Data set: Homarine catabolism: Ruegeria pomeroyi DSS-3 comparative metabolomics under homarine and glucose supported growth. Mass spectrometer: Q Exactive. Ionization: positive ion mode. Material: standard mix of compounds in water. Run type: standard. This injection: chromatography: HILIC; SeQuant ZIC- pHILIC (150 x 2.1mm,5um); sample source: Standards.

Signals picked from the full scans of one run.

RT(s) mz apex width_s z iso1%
113 278.1599 1.8e6 7 1 13
113 255.0839 1.3e6 7 1 11
113 271.0579 3.7e5 7 1 12
113 291.1550 3.2e5 7 1 19
114 85.0290 2.8e6 8 1 4
114 131.0704 2.5e6 7 1 7
114 98.0718 5.1e5 5 - -
114 299.1101 5.0e5 7 1 18
115 311.0737 4.0e5 8 1 13
116 306.1183 2.0e6 10 1 15
116 334.1497 6.4e5 9 1 15
119 223.2003 8.7e5 8 1 10
124 80.0501 8.8e5 10 1 5
125 248.1129 4.2e6 7 1 12
125 276.1442 1.1e6 7 1 14
125 113.0601 5.4e5 8 1 6
125 231.0864 1.3e6 7 1 11
125 290.1234 7.8e5 7 1 12
125 253.0683 5.9e5 7 1 15
126 102.0918 3.7e5 8 1 8
127 114.0917 7.5e5 9 1 6
128 148.0968 9.2e5 7 1 6
130 134.0813 5.6e6 5 1 6
130 85.0290 4.5e6 7 1 5
130 241.0682 3.3e6 5 1 10
130 117.0549 3.0e6 5 1 5
130 264.1442 2.8e6 5 1 13
130 236.1129 1.9e6 5 1 10
130 120.0658 1.3e6 6 1 5
130 257.0422 7.8e5 5 1 13
130 322.1497 3.6e5 5 1 15
130 459.1475 3.0e5 5 1 21
131 277.1395 5.6e5 6 1 13
132 336.1111 8.3e5 5 1 16
133 118.0324 7.7e6 8 1 4
133 90.0378 3.4e6 8 1 3
133 221.1846 1.7e6 4 1 9
133 239.1390 8.3e5 32 1 12
133 318.1660 7.6e5 4 1 15
133 217.1596 5.6e5 4 - -
133 159.0587 5.4e5 8 1 8
133 261.1772 4.2e5 4 - -
134 206.1024 2.4e7 4 1 9
134 87.0446 1.3e7 5 1 4
134 189.0758 7.3e6 4 1 8
134 220.0816 6.6e6 5 1 10
134 211.0577 4.3e6 6 1 9
134 306.1005 2.9e6 4 1 15
134 103.0394 2.0e6 4 1 5
134 234.0973 1.8e6 4 1 12
134 234.1336 1.6e6 5 1 13
134 171.0652 1.5e6 4 1 8
134 128.0708 1.3e6 5 1 6
134 320.0799 1.1e6 5 - -
134 288.1078 8.1e5 4 1 13
134 225.0365 4.6e5 4 - -
134 217.0708 4.1e5 4 - -
134 269.9871 4.0e5 4 - -
134 188.0918 3.8e5 6 - -
134 227.0316 3.8e5 6 - -
134 239.0527 3.6e5 4 - -
134 199.0601 3.2e5 4 - -
134 115.0757 2.8e5 5 - -
135 223.0457 2.1e6 4 1 8
135 177.0403 7.0e5 4 - -
135 205.0353 5.3e5 4 - -
135 241.0109 4.3e5 4 - -
135 271.9852 4.2e5 5 - -
135 151.0971 3.6e5 6 - -
135 245.0277 2.9e5 4 - -
136 98.0718 2.2e6 4 - -
136 73.0767 1.3e6 4 - -
136 112.0873 1.0e6 4 - -
136 101.0714 8.2e5 4 - -
136 97.0765 7.1e5 4 - -
136 110.0716 6.9e5 4 - -
136 124.0871 5.5e5 4 - -
136 140.0819 4.7e5 4 - -
136 122.0715 4.4e5 4 - -
136 192.0867 4.3e5 5 - -
136 154.0975 3.0e5 4 - -
136 117.0662 3.0e5 5 - -
136 126.0664 2.9e5 4 - -
138 213.0733 7.0e6 6 1 9
138 104.0710 2.0e6 161 - -
138 105.0550 8.8e5 5 - -
138 191.0914 6.7e5 5 1 9
139 178.1227 3.2e5 200 1 13
142 298.0967 5.9e6 25 - -
143 136.0618 4.2e5 26 1 7
145 299.1006 6.5e5 25 - -
146 343.1363 4.3e5 20 1 15
146 357.1155 3.0e5 14 1 15
149 172.0968 3.3e5 12 1 10
172 127.0504 4.8e5 33 - -
201 141.0789 6.9e5 20 1 7
203 140.0818 5.8e7 20 1 7
204 122.0966 3.5e6 405 - -
204 136.1122 5.1e5 291 - -
206 122.0715 3.2e5 14 - -
